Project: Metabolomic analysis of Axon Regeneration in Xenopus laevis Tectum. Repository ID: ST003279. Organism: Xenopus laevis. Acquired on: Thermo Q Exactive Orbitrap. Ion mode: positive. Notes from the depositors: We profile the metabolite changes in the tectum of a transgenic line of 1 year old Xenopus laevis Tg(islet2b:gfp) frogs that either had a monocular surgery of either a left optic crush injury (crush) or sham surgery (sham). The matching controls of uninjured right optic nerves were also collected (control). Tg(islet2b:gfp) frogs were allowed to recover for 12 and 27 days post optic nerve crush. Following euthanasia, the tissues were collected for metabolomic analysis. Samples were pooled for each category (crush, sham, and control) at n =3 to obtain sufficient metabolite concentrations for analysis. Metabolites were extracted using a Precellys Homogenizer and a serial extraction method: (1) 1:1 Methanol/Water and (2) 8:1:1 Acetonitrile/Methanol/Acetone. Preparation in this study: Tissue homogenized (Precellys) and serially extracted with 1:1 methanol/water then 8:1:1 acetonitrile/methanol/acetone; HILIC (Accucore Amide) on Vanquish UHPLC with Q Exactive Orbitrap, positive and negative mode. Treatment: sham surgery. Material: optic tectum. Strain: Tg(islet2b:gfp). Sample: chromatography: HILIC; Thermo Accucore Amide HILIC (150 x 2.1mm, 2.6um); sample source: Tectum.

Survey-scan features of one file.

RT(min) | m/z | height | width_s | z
3.78 | 852.5500 | 4.5e5 | 17 | 1
3.78 | 84.2842 | 4.4e5 | 19 | -
3.78 | 86.7269 | 3.9e5 | 12 | -
3.78 | 754.5352 | 3.6e5 | 22 | 1
3.78 | 766.5722 | 3.6e5 | 20 | 1
3.78 | 84.6189 | 2.6e5 | 19 | -
3.78 | 772.5818 | 2.1e5 | 17 | -
3.78 | 87.0623 | 2.1e5 | 16 | -
3.78 | 764.5559 | 2.1e5 | 22 | 1
3.78 | 828.5501 | 2.0e5 | 16 | 1
3.78 | 86.8384 | 1.9e5 | 10 | -
3.78 | 81.1697 | 1.7e5 | 12 | -
3.80 | 788.6147 | 1.1e6 | 25 | 1
3.80 | 746.5672 | 7.9e5 | 20 | 1
3.80 | 790.5714 | 5.0e5 | 23 | 1
3.80 | 89.6167 | 3.7e5 | 22 | -
3.80 | 81.5044 | 2.5e5 | 20 | -
3.80 | 81.6165 | 2.0e5 | 8 | -
3.80 | 770.6036 | 2.0e5 | 12 | 1
3.80 | 708.5422 | 1.9e5 | 8 | -
3.80 | 742.5720 | 1.8e5 | 20 | 1
3.85 | 760.6108 | 2.2e5 | 18 | -
3.85 | 718.5368 | 2.1e5 | 21 | -
3.87 | 83.0563 | 3.2e5 | 17 | -
3.87 | 740.4835 | 1.7e5 | 19 | -
3.89 | 570.3435 | 1.9e5 | 5 | -
3.92 | 748.6094 | 7.3e5 | 24 | -
3.92 | 651.4399 | 2.9e5 | 14 | -
3.92 | 780.5147 | 2.6e5 | 26 | 1
3.92 | 81.6176 | 2.2e5 | 22 | -
3.92 | 81.6166 | 2.0e5 | 17 | -
3.92 | 760.5457 | 1.9e5 | 32 | -
3.92 | 636.4572 | 1.8e5 | 14 | -
3.94 | 706.5357 | 1.6e6 | 25 | 1
3.94 | 880.5087 | 6.1e5 | 32 | 1
3.94 | 700.4524 | 2.2e5 | 38 | 1
3.96 | 578.9032 | 4.6e5 | 4 | -
3.97 | 502.2907 | 1.8e6 | 19 | 1
3.97 | 500.2751 | 7.3e5 | 23 | 1
3.99 | 136.1116 | 6.2e5 | 32 | -
4.01 | 528.3065 | 1.7e5 | 24 | -
4.09 | 542.3220 | 1.0e6 | 21 | 1
4.09 | 482.3221 | 2.1e5 | 18 | -
4.09 | 836.5400 | 1.9e5 | 31 | -
4.11 | 248.2210 | 1.0e6 | 29 | -
4.11 | 219.1484 | 6.8e5 | 23 | -
4.11 | 524.3692 | 4.9e5 | 19 | 1
4.11 | 520.3382 | 4.0e5 | 21 | 1
4.11 | 195.1485 | 3.1e5 | 32 | -
4.11 | 480.3066 | 2.8e5 | 24 | -
4.11 | 200.1653 | 2.1e5 | 26 | -
4.11 | 570.3535 | 1.8e5 | 23 | 1
4.11 | 184.0727 | 1.6e5 | 17 | -
4.15 | 69.0452 | 3.8e5 | 59 | -
4.20 | 202.1793 | 7.5e5 | 4 | -
4.20 | 171.1486 | 3.8e5 | 22 | -
4.20 | 660.4208 | 2.8e5 | 20 | -
4.20 | 142.1415 | 2.0e5 | 31 | -
4.20 | 468.3067 | 1.9e5 | 18 | -
4.22 | 124.1118 | 1.7e5 | 49 | -
4.23 | 236.1498 | 3.6e5 | 18 | -
4.23 | 580.3587 | 2.8e5 | 13 | 1
4.23 | 648.4210 | 2.4e5 | 14 | 1
4.23 | 634.4052 | 1.9e5 | 16 | 1
4.23 | 88.1124 | 1.6e5 | 31 | -
4.25 | 650.4366 | 1.0e6 | 19 | -
4.25 | 622.4055 | 5.8e5 | 15 | 1
4.25 | 578.9032 | 4.8e5 | 15 | 1
4.25 | 564.8877 | 4.6e5 | 10 | -
4.25 | 620.3898 | 3.8e5 | 14 | -
4.25 | 554.9034 | 2.6e5 | 9 | -
4.25 | 594.3741 | 2.6e5 | 14 | -
4.25 | 550.8721 | 2.4e5 | 10 | -
4.25 | 540.8878 | 1.8e5 | 17 | -
4.29 | 114.1276 | 2.4e5 | 46 | -
4.29 | 388.2524 | 2.1e5 | 22 | -
4.29 | 256.1744 | 2.1e5 | 20 | -
4.29 | 324.1498 | 1.7e5 | 19 | -
4.30 | 146.1170 | 8.0e5 | 15 | 1
4.30 | 125.1071 | 7.6e5 | 24 | 1
4.30 | 126.1275 | 5.0e5 | 20 | -
4.30 | 316.2106 | 2.9e5 | 21 | -
4.30 | 344.2265 | 2.5e5 | 14 | -
4.30 | 159.1123 | 2.3e5 | 16 | -
4.30 | 300.2005 | 2.1e5 | 19 | -
4.32 | 111.0916 | 1.4e6 | 35 | 1
4.32 | 246.2054 | 1.2e6 | 10 | 1
4.32 | 570.2805 | 9.4e5 | 28 | 1
4.32 | 97.0762 | 9.2e5 | 20 | -
4.32 | 269.0869 | 7.4e5 | 10 | 1
4.32 | 182.1030 | 6.7e5 | 19 | 1
4.32 | 86.0967 | 4.2e5 | 35 | -
4.32 | 337.2391 | 3.7e5 | 21 | -
4.32 | 143.1174 | 3.5e5 | 17 | -
4.32 | 155.1173 | 3.4e5 | 26 | -
4.32 | 205.0787 | 3.0e5 | 17 | -
4.32 | 152.0562 | 2.8e5 | 14 | -
4.32 | 210.1481 | 2.8e5 | 23 | -
4.32 | 148.0963 | 2.5e5 | 44 | -
4.32 | 182.1282 | 2.4e5 | 9 | -
4.32 | 295.1277 | 2.1e5 | 14 | -
4.32 | 144.1378 | 1.9e5 | 22 | -
4.32 | 127.1227 | 1.8e5 | 24 | -
4.34 | 141.1017 | 3.2e5 | 37 | -
4.34 | 170.1282 | 1.8e5 | 12 | -
4.36 | 210.1328 | 1.4e6 | 4 | -
4.43 | 91.1134 | 9.6e5 | 42 | -
4.51 | 72.0812 | 4.3e5 | 76 | -
4.53 | 195.0982 | 2.0e5 | 19 | -
4.57 | 222.0542 | 4.7e5 | 17 | -
4.57 | 167.1537 | 2.0e5 | 9 | -
4.57 | 165.0503 | 2.0e5 | 13 | -
4.57 | 225.0711 | 1.7e5 | 18 | -
4.58 | 153.0896 | 2.0e6 | 20 | 1
4.58 | 241.0486 | 1.3e6 | 22 | 1
4.58 | 203.1828 | 1.0e6 | 26 | 1
4.58 | 119.1258 | 8.6e5 | 24 | -
4.58 | 196.0032 | 8.2e5 | 15 | -
4.58 | 100.0871 | 8.1e5 | 24 | -
4.58 | 205.0965 | 6.5e5 | 17 | -
4.58 | 181.0278 | 6.3e5 | 17 | -
4.58 | 337.1450 | 5.9e5 | 24 | -
4.58 | 254.1588 | 5.7e5 | 21 | 1
4.58 | 117.1134 | 5.5e5 | 20 | -
4.58 | 521.3332 | 4.3e5 | 15 | 1
4.58 | 131.0812 | 3.7e5 | 19 | -
4.58 | 278.0660 | 3.5e5 | 8 | 2
4.58 | 168.1126 | 3.3e5 | 29 | -
4.58 | 485.3565 | 3.2e5 | 15 | 1
4.58 | 296.2088 | 2.5e5 | 21 | -
4.58 | 157.0967 | 2.4e5 | 17 | -
4.58 | 139.0861 | 2.4e5 | 18 | -
4.58 | 237.0295 | 2.3e5 | 16 | -
4.58 | 168.1256 | 2.3e5 | 15 | -
4.58 | 160.1327 | 1.7e5 | 29 | -
4.60 | 115.0865 | 1.9e5 | 28 | -
4.60 | 260.0432 | 1.7e5 | 21 | -
4.62 | 200.0223 | 2.5e5 | 23 | -
4.62 | 206.1017 | 2.2e5 | 16 | -
4.64 | 208.1172 | 5.1e5 | 30 | 1
4.64 | 134.0808 | 4.2e5 | 26 | -
4.64 | 195.1221 | 3.1e5 | 63 | -
4.64 | 232.1147 | 2.9e5 | 22 | -
4.64 | 160.0963 | 2.3e5 | 22 | -
4.65 | 129.1019 | 1.0e6 | 30 | -
4.65 | 82.0655 | 5.7e5 | 17 | -
4.65 | 178.1068 | 2.8e5 | 28 | -
4.65 | 124.0966 | 2.4e5 | 42 | -
4.65 | 132.0804 | 2.2e5 | 65 | -
4.65 | 143.0811 | 1.8e5 | 24 | -
4.67 | 85.0763 | 1.7e5 | 26 | -
4.69 | 79.9901 | 4.6e5 | 16 | -
4.69 | 101.0710 | 4.2e5 | 67 | -
4.69 | 302.1950 | 3.4e5 | 8 | -
4.69 | 134.1172 | 3.1e5 | 13 | -
4.69 | 120.0806 | 2.0e5 | 25 | -
4.69 | 322.2204 | 1.9e5 | 8 | -
4.71 | 106.0863 | 5.4e5 | 13 | -
4.71 | 83.0561 | 2.1e5 | 4 | -
4.71 | 240.1796 | 1.8e5 | 39 | -
4.74 | 222.1692 | 7.7e5 | 43 | -
4.74 | 168.1225 | 1.9e5 | 61 | -
4.76 | 90.0916 | 8.1e5 | 36 | -
4.76 | 197.0002 | 2.6e5 | 6 | -
4.81 | 104.1051 | 1.5e6 | 7 | -
4.81 | 104.1176 | 2.8e5 | 6 | -
4.81 | 104.0957 | 2.4e5 | 6 | -
4.84 | 105.1041 | 1.4e6 | 13 | -
4.84 | 148.1134 | 3.2e5 | 7 | -
4.90 | 243.1825 | 1.3e6 | 4 | 1
4.90 | 207.2060 | 7.7e5 | 4 | -
4.90 | 148.1134 | 5.3e5 | 3 | -
4.90 | 148.1327 | 3.4e5 | 6 | -
4.90 | 360.3611 | 2.6e5 | 5 | -
4.90 | 333.3332 | 2.3e5 | 4 | -
4.90 | 253.2112 | 2.3e5 | 4 | -
4.91 | 132.1016 | 1.9e6 | 12 | 1
4.91 | 212.1485 | 6.0e5 | 51 | 1
4.91 | 134.0808 | 2.6e5 | 7 | -
4.91 | 133.0757 | 2.4e5 | 59 | -
4.93 | 222.1692 | 8.6e5 | 16 | -
4.93 | 122.0962 | 4.5e5 | 47 | -
4.98 | 132.1016 | 1.5e6 | 14 | -
5.04 | 106.0863 | 1.3e6 | 25 | -
5.04 | 105.1042 | 1.2e6 | 6 | -
5.05 | 102.0915 | 1.8e6 | 15 | -
5.05 | 88.0760 | 1.1e6 | 10 | -
5.05 | 212.1485 | 5.9e5 | 8 | -
5.05 | 84.0577 | 5.4e5 | 9 | -
5.05 | 84.0811 | 1.7e5 | 13 | -
5.05 | 238.1276 | 1.7e5 | 45 | -
5.07 | 144.9817 | 1.4e6 | 16 | -
5.09 | 120.1018 | 3.4e5 | 18 | -
5.09 | 122.9243 | 1.8e5 | 7 | -
5.11 | 121.0161 | 1.6e6 | 4 | 1
5.11 | 166.1069 | 1.0e6 | 19 | 1
5.11 | 207.2060 | 8.5e5 | 6 | 1
5.11 | 146.9799 | 7.6e5 | 26 | -
5.11 | 253.2112 | 5.6e5 | 4 | -
5.11 | 332.3298 | 5.5e5 | 4 | 1
5.11 | 298.3093 | 5.2e5 | 4 | -
5.11 | 179.1479 | 5.0e5 | 8 | -
5.11 | 304.2987 | 4.8e5 | 5 | 1
5.11 | 256.2989 | 4.6e5 | 5 | -
5.11 | 273.1662 | 3.3e5 | 6 | -
5.11 | 121.9742 | 3.3e5 | 13 | -
5.11 | 196.2053 | 3.1e5 | 7 | 1
5.11 | 148.1327 | 2.8e5 | 5 | -
5.11 | 176.1639 | 2.3e5 | 6 | -
5.11 | 313.1972 | 2.2e5 | 4 | -
5.11 | 265.1107 | 2.2e5 | 6 | -
5.11 | 318.2910 | 2.2e5 | 4 | -
5.11 | 245.1796 | 2.2e5 | 9 | -
5.11 | 203.2224 | 2.1e5 | 18 | -
5.11 | 96.9219 | 2.0e5 | 7 | -
5.11 | 300.3250 | 2.0e5 | 8 | -
5.11 | 256.9401 | 2.0e5 | 13 | -
5.11 | 106.0393 | 1.9e5 | 16 | -
5.11 | 217.1039 | 1.9e5 | 13 | -
5.11 | 360.3610 | 1.8e5 | 4 | 1
5.11 | 134.1172 | 1.7e5 | 12 | -
5.12 | 115.1229 | 2.3e5 | 4 | -
5.12 | 77.0713 | 1.8e5 | 4 | -
5.14 | 90.9769 | 7.3e5 | 5 | -
5.14 | 106.9507 | 3.5e5 | 7 | -
5.14 | 137.1183 | 3.0e5 | 19 | -
5.14 | 182.0854 | 2.9e5 | 5 | -
5.14 | 174.9375 | 2.4e5 | 14 | -
5.14 | 104.0788 | 2.3e5 | 9 | -
5.14 | 104.0965 | 2.1e5 | 10 | -
5.14 | 188.9530 | 2.1e5 | 9 | -
5.25 | 90.9770 | 1.0e6 | 6 | -
5.25 | 158.9637 | 4.8e5 | 16 | -
5.25 | 88.0760 | 3.5e5 | 6 | -
5.26 | 82.0529 | 1.4e6 | 5 | -
5.26 | 97.0398 | 1.1e6 | 5 | -
5.28 | 232.1148 | 4.1e5 | 20 | 1
5.30 | 132.0029 | 9.8e5 | 16 | -
5.30 | 146.0184 | 3.6e5 | 17 | -
5.33 | 91.1137 | 8.6e5 | 4 | -
5.33 | 80.9484 | 2.1e5 | 4 | -
5.37 | 81.0453 | 6.1e5 | 4 | -
5.37 | 102.1279 | 4.7e5 | 8 | -
5.46 | 79.9901 | 1.7e6 | 4 | -
5.49 | 80.9484 | 2.3e5 | 4 | -
5.54 | 121.0161 | 4.9e5 | 4 | -
5.54 | 81.9883 | 4.0e5 | 3 | -
5.54 | 102.0552 | 3.1e5 | 5 | -
5.54 | 87.0920 | 1.8e5 | 5 | -
5.56 | 166.1070 | 1.8e6 | 3 | 1
5.56 | 118.1226 | 1.7e6 | 4 | 1
5.56 | 158.9637 | 1.7e6 | 4 | 1
5.56 | 240.9664 | 1.7e6 | 4 | 1
5.56 | 116.1070 | 1.6e6 | 4 | 1
5.56 | 113.1074 | 1.6e6 | 4 | 1
5.56 | 232.1149 | 1.6e6 | 4 | 1
5.56 | 210.1330 | 1.6e6 | 4 | 1
5.56 | 172.9793 | 1.5e6 | 3 | 1
5.56 | 144.9818 | 1.3e6 | 4 | 1
5.56 | 242.9247 | 1.1e6 | 4 | -
5.56 | 132.1017 | 1.1e6 | 4 | 1
5.56 | 146.0185 | 9.8e5 | 3 | -
5.56 | 116.0706 | 9.1e5 | 4 | 1
5.56 | 273.1663 | 8.0e5 | 4 | 1
5.56 | 182.0855 | 7.7e5 | 4 | -
5.56 | 332.3300 | 7.3e5 | 3 | 1
5.56 | 256.2991 | 6.8e5 | 3 | 1
5.56 | 304.2989 | 6.6e5 | 3 | 1
5.56 | 203.2225 | 6.5e5 | 4 | 1
5.56 | 122.0811 | 6.3e5 | 5 | -
5.56 | 81.0452 | 6.2e5 | 6 | -
5.56 | 256.9403 | 6.2e5 | 4 | -
5.56 | 202.1796 | 5.6e5 | 4 | 1
5.56 | 255.1559 | 5.5e5 | 4 | 1
5.56 | 100.1123 | 5.4e5 | 7 | -
5.56 | 308.9536 | 5.3e5 | 4 | -
5.56 | 196.2055 | 5.1e5 | 4 | 1
5.56 | 174.9376 | 5.1e5 | 4 | -
5.56 | 313.1975 | 5.1e5 | 4 | 1
5.56 | 199.9900 | 5.1e5 | 3 | -
5.56 | 217.1041 | 5.0e5 | 4 | -
5.56 | 216.9221 | 4.9e5 | 4 | -
5.56 | 111.0917 | 4.8e5 | 3 | -
5.56 | 176.1641 | 4.7e5 | 4 | -
5.56 | 121.9743 | 4.7e5 | 3 | -
5.56 | 207.2062 | 4.7e5 | 4 | 1
5.56 | 298.3095 | 4.7e5 | 3 | 1
5.56 | 188.9532 | 4.6e5 | 4 | -
5.56 | 222.1694 | 4.3e5 | 4 | 1
5.56 | 120.1019 | 4.1e5 | 4 | -
5.56 | 106.9507 | 4.1e5 | 4 | -
5.56 | 254.9820 | 3.6e5 | 4 | -
5.56 | 324.9275 | 3.4e5 | 4 | -
5.56 | 130.1589 | 3.4e5 | 4 | -
5.56 | 179.1481 | 3.4e5 | 4 | -
5.56 | 294.9380 | 3.2e5 | 4 | -
5.56 | 322.9692 | 3.2e5 | 4 | -
5.56 | 215.1249 | 3.2e5 | 4 | -
5.56 | 243.1827 | 3.1e5 | 3 | -
5.56 | 118.0862 | 3.1e5 | 4 | -
5.56 | 376.9408 | 3.0e5 | 4 | -
5.56 | 214.0056 | 3.0e5 | 3 | -
5.56 | 182.1899 | 3.0e5 | 4 | -
5.56 | 125.1072 | 2.9e5 | 3 | -
5.56 | 166.0859 | 2.9e5 | 4 | -
5.56 | 137.1184 | 2.9e5 | 4 | -
5.56 | 250.2006 | 2.8e5 | 4 | -
5.56 | 223.1118 | 2.7e5 | 5 | -
5.56 | 318.2912 | 2.6e5 | 3 | -
5.56 | 732.5519 | 2.6e5 | 4 | 1
5.56 | 258.8986 | 2.6e5 | 4 | -
5.56 | 230.9377 | 2.6e5 | 4 | -
5.56 | 148.1328 | 2.6e5 | 3 | -
5.56 | 232.8960 | 2.4e5 | 4 | -
5.56 | 186.9949 | 2.3e5 | 4 | -
5.56 | 310.9118 | 2.2e5 | 4 | -
5.56 | 323.2239 | 2.2e5 | 3 | -
5.56 | 97.0399 | 2.1e5 | 4 | -
5.56 | 253.2113 | 2.1e5 | 4 | -
5.56 | 360.3613 | 2.0e5 | 3 | -
5.56 | 123.9713 | 2.0e5 | 4 | -
5.56 | 760.5829 | 2.0e5 | 3 | 1
5.56 | 265.1110 | 2.0e5 | 3 | -
5.56 | 102.0916 | 2.0e5 | 6 | -
5.56 | 150.0580 | 1.9e5 | 4 | -
5.56 | 233.0779 | 1.9e5 | 4 | -
5.56 | 392.9146 | 1.9e5 | 4 | -
5.56 | 165.0131 | 1.8e5 | 4 | -
5.56 | 308.2421 | 1.8e5 | 4 | -
5.56 | 120.9661 | 1.8e5 | 4 | -
5.56 | 390.9562 | 1.8e5 | 4 | -
5.56 | 300.3252 | 1.8e5 | 3 | -
5.56 | 176.0654 | 1.7e5 | 4 | -
5.56 | 158.1536 | 1.7e5 | 4 | -
5.56 | 88.0761 | 1.7e5 | 5 | -
5.60 | 79.9901 | 1.6e6 | 3 | -
5.70 | 105.0424 | 1.3e6 | 6 | -
5.70 | 74.0969 | 5.3e5 | 8 | -
5.72 | 284.3302 | 1.5e6 | 9 | 1
5.72 | 83.0608 | 2.6e5 | 7 | -
5.72 | 158.9637 | 2.3e5 | 4 | -
5.72 | 240.9664 | 2.1e5 | 4 | -
5.72 | 172.9793 | 1.8e5 | 4 | -
5.72 | 113.1074 | 1.8e5 | 8 | 1
5.72 | 105.1042 | 1.7e5 | 4 | -
5.84 | 105.0424 | 1.8e6 | 7 | -
5.86 | 74.0969 | 9.2e5 | 9 | -
5.96 | 74.0969 | 5.3e5 | 4 | -
5.98 | 105.0424 | 1.2e6 | 6 | -
6.12 | 105.0424 | 1.1e6 | 6 | -
6.15 | 104.1071 | 1.7e6 | 4 | 1
6.29 | 105.0424 | 9.9e5 | 6 | -
6.36 | 104.1071 | 1.4e6 | 4 | -
6.45 | 104.1071 | 7.8e5 | 7 | 1
6.59 | 104.1071 | 2.6e5 | 7 | -
6.92 | 284.3302 | 2.6e5 | 4 | 1
7.08 | 284.3301 | 2.7e5 | 10 | 1
7.10 | 74.0969 | 2.0e5 | 4 | 1
7.29 | 104.1070 | 3.1e5 | 4 | -
7.34 | 104.1070 | 2.6e5 | 6 | -
7.37 | 104.1070 | 1.1e6 | 5 | -
7.41 | 104.1071 | 5.6e5 | 8 | -
7.43 | 284.3301 | 2.0e5 | 9 | 1
7.55 | 104.1071 | 6.1e5 | 4 | -
7.58 | 284.3301 | 1.9e5 | 7 | 1
7.65 | 284.3302 | 2.8e5 | 4 | 1
7.65 | 105.0424 | 2.6e5 | 3 | 1
7.78 | 104.1071 | 1.4e6 | 8 | 1
7.78 | 284.3302 | 2.3e5 | 6 | 1
8.18 | 104.1071 | 7.7e5 | 8 | -
8.19 | 104.1070 | 2.4e5 | 6 | -
8.26 | 104.1071 | 1.9e6 | 6 | 1
8.28 | 104.1071 | 1.0e6 | 4 | 1
8.37 | 104.1071 | 2.6e5 | 6 | -
8.53 | 104.1071 | 3.5e5 | 4 | 1
8.65 | 104.1070 | 4.0e5 | 9 | -
8.68 | 284.3301 | 1.7e5 | 7 | 1
8.74 | 104.1071 | 3.3e5 | 4 | 1
8.88 | 104.1071 | 6.6e5 | 4 | -
9.12 | 104.1071 | 3.9e5 | 4 | -
9.15 | 104.1070 | 6.6e5 | 3 | 1
9.19 | 104.1071 | 2.0e6 | 4 | 1
9.28 | 104.1071 | 3.2e5 | 4 | -
9.33 | 104.1070 | 2.5e5 | 4 | -
9.57 | 104.1070 | 3.9e5 | 3 | -
9.63 | 104.1071 | 9.8e5 | 10 | -
9.68 | 74.0969 | 4.7e5 | 4 | 1
9.68 | 102.0915 | 4.3e5 | 4 | 1
9.68 | 83.0608 | 3.3e5 | 4 | 1
9.68 | 79.9902 | 2.7e5 | 4 | -
9.68 | 105.1105 | 2.3e5 | 4 | 1
9.68 | 284.3303 | 2.1e5 | 4 | 1
9.68 | 113.1074 | 1.9e5 | 4 | 1
9.68 | 86.0968 | 1.7e5 | 4 | 1
9.80 | 105.0424 | 1.1e6 | 4 | -
9.80 | 74.0969 | 2.8e5 | 6 | 1
9.80 | 102.0915 | 2.4e5 | 5 | -
9.80 | 83.0608 | 2.0e5 | 7 | -
9.92 | 105.0424 | 2.1e5 | 3 | -
10.20 | 105.0424 | 3.7e5 | 4 | 1
